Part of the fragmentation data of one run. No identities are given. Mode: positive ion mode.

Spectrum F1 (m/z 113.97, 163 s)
84.02, 5
90.95, 100
93.01, 11
99.01, 5
100.94, 23
108.96, 4
113.96, 85
114.09, 4

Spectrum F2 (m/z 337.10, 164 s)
84.96, 5
131.92, 6
138.96, 8
166.92, 7
185.02, 10
266.97, 7
271.06, 6
274.86, 6
278.92, 8
284.91, 7
313.01, 6
313.21, 7
316.09, 6
317.08, 10
335.07, 13
337.11, 100
337.25, 8
337.35, 6

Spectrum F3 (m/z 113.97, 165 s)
90.95, 55
100.01, 4
100.94, 23
104.97, 2
108.96, 3
111.97, 4
113.96, 100
114.03, 5
114.09, 6

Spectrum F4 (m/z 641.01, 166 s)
210.91, 6
243.94, 6
267.94, 9
288.93, 8
358.86, 7
373.96, 8
376.95, 6
425.03, 6
500.73, 7
522.01, 7
538.02, 9
577.97, 7
597.99, 7
602.02, 50
603.02, 12
618.98, 5
637.97, 9
641.00, 100

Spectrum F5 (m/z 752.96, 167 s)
243.94, 9
393.98, 10
520.00, 18
540.00, 19
540.10, 10
562.06, 10
582.02, 14
602.02, 38
622.02, 10
693.96, 15
709.94, 12
711.93, 23
712.93, 18
729.88, 19
729.93, 100
730.91, 13
730.94, 15
731.93, 45

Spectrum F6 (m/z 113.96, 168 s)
90.93, 2
90.95, 31
91.95, 2
95.02, 2
100.03, 3
100.94, 12
113.96, 100

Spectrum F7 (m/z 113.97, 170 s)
90.95, 62
91.95, 4
99.01, 6
100.94, 25
102.95, 4
108.95, 8
108.96, 9
113.96, 100
114.09, 5

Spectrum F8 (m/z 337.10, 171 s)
137.06, 7
163.15, 4
172.96, 6
198.05, 5
240.79, 4
252.96, 3
277.87, 5
290.89, 6
291.12, 4
304.12, 6
314.88, 4
318.04, 5
320.14, 4
320.90, 4
321.31, 8
331.21, 5
337.10, 100
337.17, 14

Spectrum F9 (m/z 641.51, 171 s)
247.93, 15
249.91, 14
274.93, 27
296.22, 14
311.94, 15
348.50, 16
373.97, 13
429.94, 15
455.97, 17
481.04, 14
518.01, 33
582.01, 24
599.95, 15
602.02, 100
603.01, 16
637.97, 16
641.12, 13
641.51, 48

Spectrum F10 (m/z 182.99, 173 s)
88.93, 6
89.94, 7
90.95, 8
97.97, 8
100.94, 5
106.94, 4
112.95, 5
113.96, 16
115.94, 5
130.97, 14
140.95, 4
141.96, 100
148.98, 6
159.97, 92
177.98, 7
179.50, 4

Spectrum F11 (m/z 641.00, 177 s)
240.78, 7
242.96, 6
328.49, 5
331.97, 5
335.53, 6
373.91, 6
411.91, 5
437.97, 5
540.01, 9
549.86, 6
582.01, 7
583.02, 7
602.02, 41
603.03, 10
610.82, 8
611.39, 5
622.03, 6
641.00, 100

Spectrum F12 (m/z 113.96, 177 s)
90.95, 42
100.94, 43
101.94, 5
108.96, 4
113.96, 100
114.05, 4
114.09, 9
114.12, 3

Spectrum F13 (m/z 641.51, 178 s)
212.91, 12
250.97, 14
276.88, 10
307.50, 12
308.49, 15
331.95, 20
342.98, 11
365.16, 13
519.34, 12
538.03, 17
540.02, 10
559.20, 11
602.02, 100
622.02, 17
637.98, 17
639.35, 14
641.45, 17
641.51, 34

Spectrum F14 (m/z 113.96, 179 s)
90.95, 68
100.94, 13
108.96, 11
113.96, 100
114.10, 4

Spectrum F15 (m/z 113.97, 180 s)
90.95, 81
100.94, 29
108.96, 8
113.96, 100
114.08, 6

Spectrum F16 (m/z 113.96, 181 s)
90.95, 67
100.94, 32
101.50, 5
101.94, 7
108.95, 7
113.96, 100
114.00, 4

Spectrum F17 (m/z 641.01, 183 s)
248.92, 9
274.02, 13
298.00, 11
311.93, 12
316.82, 12
320.00, 9
348.50, 9
351.96, 9
371.97, 11
372.99, 12
373.97, 12
452.81, 10
519.99, 9
551.02, 10
582.02, 13
602.03, 90
622.02, 12
641.00, 100

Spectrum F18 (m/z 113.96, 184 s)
83.05, 3
89.96, 3
90.95, 43
100.94, 14
108.96, 7
113.96, 100
114.09, 9

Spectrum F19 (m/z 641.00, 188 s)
249.04, 11
302.13, 8
311.95, 12
313.94, 11
317.49, 8
318.50, 8
335.74, 9
346.50, 9
349.97, 9
358.01, 10
481.18, 9
556.87, 11
582.01, 11
600.55, 10
602.02, 73
631.50, 8
641.00, 100
641.10, 8

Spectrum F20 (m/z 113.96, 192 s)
86.07, 4
90.95, 60
91.95, 9
97.03, 5
100.94, 16
108.96, 9
113.96, 100
114.09, 9

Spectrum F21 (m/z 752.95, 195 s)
129.05, 11
393.97, 27
415.78, 11
417.17, 12
444.05, 12
540.01, 20
582.02, 24
602.02, 24
602.06, 14
622.03, 21
673.32, 11
711.92, 23
727.95, 20
729.93, 100
730.94, 19
731.92, 45
748.94, 12
749.95, 17

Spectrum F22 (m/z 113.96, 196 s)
90.00, 5
90.95, 42
91.95, 8
100.94, 25
108.96, 5
113.96, 100
114.09, 9

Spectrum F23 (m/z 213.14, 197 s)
109.03, 6
111.03, 8
113.02, 6
120.10, 7
125.98, 6
127.03, 8
129.05, 11
131.93, 20
143.99, 6
145.04, 6
149.94, 15
172.96, 9
173.09, 12
188.92, 9
190.97, 8
195.13, 23
196.13, 7
213.14, 100

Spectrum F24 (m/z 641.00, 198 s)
183.95, 10
192.96, 11
208.84, 14
289.97, 17
300.48, 11
318.49, 12
398.75, 10
435.61, 14
536.22, 10
561.69, 10
578.02, 12
582.02, 14
583.01, 14
596.77, 13
602.02, 57
603.02, 18
622.03, 15
641.00, 100

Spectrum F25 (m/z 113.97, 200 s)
90.95, 37
99.00, 2
99.51, 2
100.94, 18
101.51, 3
108.96, 3
113.96, 100
114.09, 5
114.29, 2

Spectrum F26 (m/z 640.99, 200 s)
207.95, 13
221.96, 12
297.49, 18
308.49, 23
337.49, 13
378.95, 14
385.11, 14
401.67, 13
423.96, 15
436.91, 13
518.00, 21
560.79, 15
579.95, 13
582.03, 20
601.93, 16
602.03, 91
638.31, 12
641.00, 100

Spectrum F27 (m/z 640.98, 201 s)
197.04, 14
239.47, 14
247.93, 13
250.18, 11
254.94, 12
307.50, 11
318.51, 17
385.11, 15
394.97, 12
455.99, 13
477.82, 13
501.73, 12
533.94, 15
602.02, 80
622.03, 16
629.23, 13
634.34, 16
641.00, 100

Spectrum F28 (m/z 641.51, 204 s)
182.95, 17
212.91, 17
331.03, 17
339.23, 21
364.29, 17
414.97, 37
459.99, 24
491.94, 20
518.00, 20
542.01, 39
562.01, 18
592.64, 19
597.97, 27
602.03, 100
603.03, 26
619.97, 18
622.03, 46
641.50, 31

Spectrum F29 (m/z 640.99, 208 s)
182.93, 8
248.91, 9
257.18, 8
279.01, 9
308.49, 8
372.95, 9
373.96, 9
391.98, 12
400.11, 8
504.87, 8
573.46, 8
578.44, 10
582.02, 9
602.02, 36
606.96, 9
622.01, 9
623.03, 9
641.00, 100

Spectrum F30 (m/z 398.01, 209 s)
113.96, 11
115.96, 84
133.97, 37
204.97, 10
229.92, 14
246.92, 10
247.93, 18
311.95, 10
335.99, 10
337.00, 10
357.00, 40
358.00, 9
366.00, 10
367.00, 100
367.50, 30
367.99, 19
377.00, 31
377.98, 10

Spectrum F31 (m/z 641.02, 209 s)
210.90, 11
332.88, 15
371.96, 11
391.96, 11
425.13, 11
462.17, 11
496.94, 13
514.68, 12
518.01, 19
538.00, 11
542.96, 12
582.02, 12
602.02, 58
603.03, 27
606.00, 12
622.03, 32
638.34, 11
641.00, 100

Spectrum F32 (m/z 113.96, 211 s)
86.00, 2
90.95, 48
91.95, 2
92.50, 2
99.01, 2
100.94, 20
102.51, 2
113.96, 100
114.09, 2

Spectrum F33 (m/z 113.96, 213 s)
88.95, 2
90.01, 2
90.95, 42
100.94, 24
108.95, 4
113.96, 100

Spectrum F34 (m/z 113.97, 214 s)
86.06, 4
88.51, 4
90.95, 55
98.95, 4
100.94, 30
110.96, 6
113.96, 100
114.09, 4

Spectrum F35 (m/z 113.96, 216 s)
82.01, 3
90.95, 64
92.50, 3
100.94, 18
110.51, 5
113.96, 100

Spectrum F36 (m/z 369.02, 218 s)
243.93, 9
247.94, 9
271.93, 10
276.48, 10
288.48, 16
297.11, 7
298.47, 7
307.50, 16
318.49, 8
328.49, 21
329.49, 13
337.50, 10
338.50, 57
347.51, 9
348.50, 100
349.00, 16
357.51, 17
360.01, 11

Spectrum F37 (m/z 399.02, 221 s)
115.96, 100
116.96, 17
133.97, 47
229.92, 16
243.94, 14
247.93, 25
316.98, 17
335.99, 16
346.99, 18
356.99, 60
358.50, 20
367.00, 81
367.50, 18
368.00, 20
377.00, 93
377.50, 38
378.00, 44
388.51, 14

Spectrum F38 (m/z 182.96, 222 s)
74.93, 4
88.93, 6
89.94, 6
90.95, 8
112.95, 8
113.96, 26
114.95, 7
115.76, 4
123.12, 5
125.97, 5
132.94, 7
141.92, 11
141.96, 99
142.96, 11
159.97, 100

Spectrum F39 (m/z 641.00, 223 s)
110.07, 16
184.08, 18
238.03, 28
244.92, 19
246.04, 19
331.95, 25
446.26, 17
447.21, 21
475.75, 21
530.62, 17
562.02, 44
596.33, 18
597.98, 20
602.04, 66
604.03, 31
632.00, 17
639.23, 17
641.00, 100

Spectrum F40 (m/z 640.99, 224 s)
131.96, 16
227.90, 16
288.99, 19
290.93, 17
302.93, 22
317.50, 19
338.50, 20
348.51, 16
386.94, 18
538.01, 18
562.00, 20
602.03, 100
603.01, 17
605.31, 22
610.35, 16
622.04, 35
637.97, 20
641.00, 66

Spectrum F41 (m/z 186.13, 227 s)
109.04, 7
112.95, 10
114.96, 16
115.95, 9
115.97, 8
116.95, 7
119.98, 8
127.08, 13
143.96, 11
145.10, 24
148.96, 9
160.91, 9
161.97, 14
163.11, 100
163.96, 14
164.12, 19
165.11, 14
182.13, 8

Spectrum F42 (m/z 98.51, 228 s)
78.00, 27
79.00, 15
87.00, 100
87.52, 8
96.01, 70
96.51, 8
97.01, 7
98.51, 82

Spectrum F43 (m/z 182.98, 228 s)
88.93, 6
89.94, 5
90.95, 18
97.97, 13
99.95, 5
100.94, 10
107.95, 4
112.96, 13
113.96, 14
118.94, 8
130.96, 7
131.97, 4
141.96, 100
142.94, 4
142.96, 5
159.97, 62

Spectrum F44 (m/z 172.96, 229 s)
83.93, 8
84.96, 7
92.90, 9
106.02, 7
116.92, 8
128.11, 7
130.97, 8
131.93, 100
134.52, 7
137.06, 9
149.94, 35
150.02, 7
151.94, 7
154.98, 7
157.14, 10
158.99, 8
167.95, 16
173.08, 46

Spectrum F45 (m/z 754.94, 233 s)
187.96, 11
246.99, 10
455.98, 19
499.99, 10
519.98, 10
540.00, 34
542.01, 12
602.03, 39
622.03, 21
639.04, 11
689.92, 10
691.93, 10
709.92, 20
711.93, 30
729.94, 100
730.93, 23
731.94, 39
752.95, 11

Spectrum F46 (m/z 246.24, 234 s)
115.96, 5
117.96, 4
184.88, 5
201.01, 5
201.97, 6
202.13, 7
223.99, 4
246.24, 100

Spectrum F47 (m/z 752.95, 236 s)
128.98, 7
188.92, 8
392.00, 8
427.08, 7
444.03, 7
540.01, 22
541.00, 10
582.03, 8
602.02, 18
617.44, 8
622.02, 22
689.93, 8
709.92, 17
711.89, 22
727.94, 20
729.93, 100
730.93, 32
731.93, 43

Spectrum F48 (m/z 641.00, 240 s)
102.94, 9
145.01, 13
180.85, 11
221.13, 9
255.48, 16
268.93, 10
274.91, 10
288.48, 10
317.50, 11
331.99, 12
451.01, 9
474.57, 10
519.99, 9
574.75, 10
602.02, 50
617.96, 9
620.00, 9
641.00, 100

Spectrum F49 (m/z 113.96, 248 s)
81.00, 2
90.95, 37
91.00, 3
100.94, 25
100.98, 2
111.52, 3
111.97, 3
113.96, 100
114.05, 3
114.09, 4
114.11, 3

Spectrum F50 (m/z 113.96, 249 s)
78.14, 4
89.94, 4
90.95, 69
100.94, 12
101.95, 3
108.96, 8
113.96, 100

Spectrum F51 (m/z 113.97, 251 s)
90.95, 72
91.00, 4
100.94, 40
101.51, 5
108.96, 31
113.96, 100
113.99, 3

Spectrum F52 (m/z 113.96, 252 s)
90.95, 37
91.99, 2
100.94, 11
113.82, 2
113.96, 100
114.09, 7

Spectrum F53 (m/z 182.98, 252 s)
89.94, 5
97.97, 9
100.94, 5
106.94, 8
107.95, 7
108.96, 5
113.96, 31
117.96, 6
118.94, 7
130.97, 9
131.97, 6
141.96, 100
142.96, 8
148.98, 7
158.99, 5
159.97, 72
160.97, 5
177.98, 7

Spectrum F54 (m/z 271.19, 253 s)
99.04, 8
135.12, 5
152.98, 6
182.95, 6
202.97, 5
203.96, 5
206.04, 5
243.91, 5
246.85, 6
246.91, 6
247.13, 6
247.67, 5
248.90, 5
249.67, 4
266.90, 5
271.19, 100

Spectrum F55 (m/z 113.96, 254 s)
90.00, 5
90.95, 63
100.94, 23
108.96, 9
113.94, 3
113.96, 100

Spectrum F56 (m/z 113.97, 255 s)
90.95, 43
91.96, 2
100.94, 19
108.96, 5
113.96, 100
114.09, 2

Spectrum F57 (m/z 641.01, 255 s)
154.98, 18
186.96, 18
197.04, 16
249.93, 16
298.80, 17
319.49, 15
361.02, 21
398.99, 15
465.17, 18
512.90, 18
558.21, 27
596.56, 16
596.68, 22
596.91, 23
597.99, 22
602.02, 64
618.86, 22
641.00, 100

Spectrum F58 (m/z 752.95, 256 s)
129.05, 13
204.97, 8
492.94, 8
541.01, 8
582.01, 14
602.03, 11
622.02, 7
677.98, 7
685.50, 8
709.93, 9
711.91, 7
712.94, 11
728.95, 7
729.94, 100
730.93, 10
730.95, 15
731.94, 27
747.94, 13

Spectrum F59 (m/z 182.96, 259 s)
88.93, 7
90.93, 6
90.95, 19
100.94, 5
112.95, 13
113.96, 13
118.94, 5
130.97, 8
131.97, 7
141.96, 100
148.98, 6
150.96, 5
159.97, 97
177.98, 16
183.00, 5

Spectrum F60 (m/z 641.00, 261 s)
115.96, 23
117.96, 25
241.94, 22
245.93, 20
260.13, 26
284.91, 25
449.01, 23
457.93, 20
485.50, 24
518.00, 21
542.01, 35
546.80, 21
568.69, 22
602.02, 69
603.80, 24
622.00, 30
623.03, 22
640.99, 100

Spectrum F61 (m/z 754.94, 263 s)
413.96, 10
424.22, 10
436.85, 10
500.00, 13
519.09, 9
540.02, 15
541.02, 12
582.01, 15
622.04, 12
691.92, 17
710.02, 9
711.93, 28
729.93, 100
730.94, 18
731.94, 30
732.89, 12
747.94, 13
752.98, 10

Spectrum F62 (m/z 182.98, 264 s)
89.94, 6
90.95, 5
96.97, 6
97.97, 13
100.94, 14
112.95, 5
113.96, 15
130.97, 12
131.97, 5
132.94, 6
141.96, 80
142.96, 5
148.97, 4
159.97, 100
160.97, 5
177.98, 12

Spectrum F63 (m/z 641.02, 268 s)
227.02, 14
253.93, 18
269.93, 15
275.93, 16
276.98, 17
393.96, 17
435.99, 13
464.54, 14
469.90, 13
548.19, 15
582.02, 23
582.05, 26
602.01, 32
603.02, 31
614.40, 21
622.02, 23
637.98, 28
641.00, 100

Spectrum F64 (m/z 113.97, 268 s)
90.95, 40
91.02, 2
100.94, 13
108.96, 9
110.50, 2
111.96, 3
113.96, 100
114.00, 2
114.09, 2

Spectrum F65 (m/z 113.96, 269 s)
80.00, 4
80.99, 2
90.95, 51
91.95, 5
92.96, 4
100.93, 4
100.94, 28
108.96, 3
113.96, 100

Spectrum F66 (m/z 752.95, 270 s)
98.06, 7
265.99, 7
324.83, 8
383.52, 8
435.98, 12
540.00, 12
602.04, 12
709.89, 8
709.93, 7
711.93, 11
712.92, 7
713.94, 9
729.87, 10
729.94, 100
730.96, 17
731.92, 13
731.98, 8
747.94, 12

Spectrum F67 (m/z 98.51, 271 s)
78.00, 21
81.63, 4
87.00, 100
87.07, 4
87.51, 10
88.00, 8
89.51, 9
91.23, 11
96.01, 50
98.51, 42
98.90, 6

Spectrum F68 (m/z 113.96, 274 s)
81.99, 3
90.95, 48
91.95, 2
100.94, 18
108.95, 2
110.51, 4
113.96, 100
114.09, 3

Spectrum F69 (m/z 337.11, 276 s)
85.10, 6
142.94, 9
172.96, 7
186.93, 7
207.09, 7
211.09, 7
237.88, 7
276.04, 6
295.19, 7
297.05, 9
306.88, 8
313.21, 14
314.21, 7
315.10, 7
332.20, 7
335.20, 9
337.10, 100
337.20, 16

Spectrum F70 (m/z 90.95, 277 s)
75.25, 5
78.00, 11
78.50, 21
78.52, 5
79.00, 22
79.02, 4
80.00, 7
84.00, 6
84.99, 5
87.00, 46
87.51, 87
88.00, 100
88.15, 11
88.51, 7
89.00, 24
90.95, 9

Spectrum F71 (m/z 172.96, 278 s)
92.88, 8
92.90, 5
119.05, 5
131.93, 100
133.92, 10
141.00, 7
142.96, 4
144.00, 5
145.93, 5
148.52, 6
149.94, 58
150.94, 5
151.94, 7
167.95, 5
172.98, 5
173.07, 14
173.18, 6

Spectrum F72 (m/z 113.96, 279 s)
90.95, 62
91.95, 4
100.94, 41
108.96, 4
113.96, 100
114.09, 4

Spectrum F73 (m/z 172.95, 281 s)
90.90, 9
113.96, 7
130.94, 6
131.93, 100
132.00, 9
133.92, 11
149.94, 78
150.01, 4
151.98, 6
154.08, 6
154.96, 9
155.96, 6
161.47, 5
165.02, 6
169.07, 7
169.95, 5
170.47, 7
173.08, 30

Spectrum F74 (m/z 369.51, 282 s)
227.92, 10
229.92, 23
247.93, 15
276.50, 10
297.49, 35
298.48, 11
307.48, 10
316.91, 9
327.50, 9
328.50, 22
329.00, 10
332.33, 9
337.50, 9
338.50, 14
347.50, 40
348.50, 100
349.00, 15
357.50, 23

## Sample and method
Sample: a blank or control run
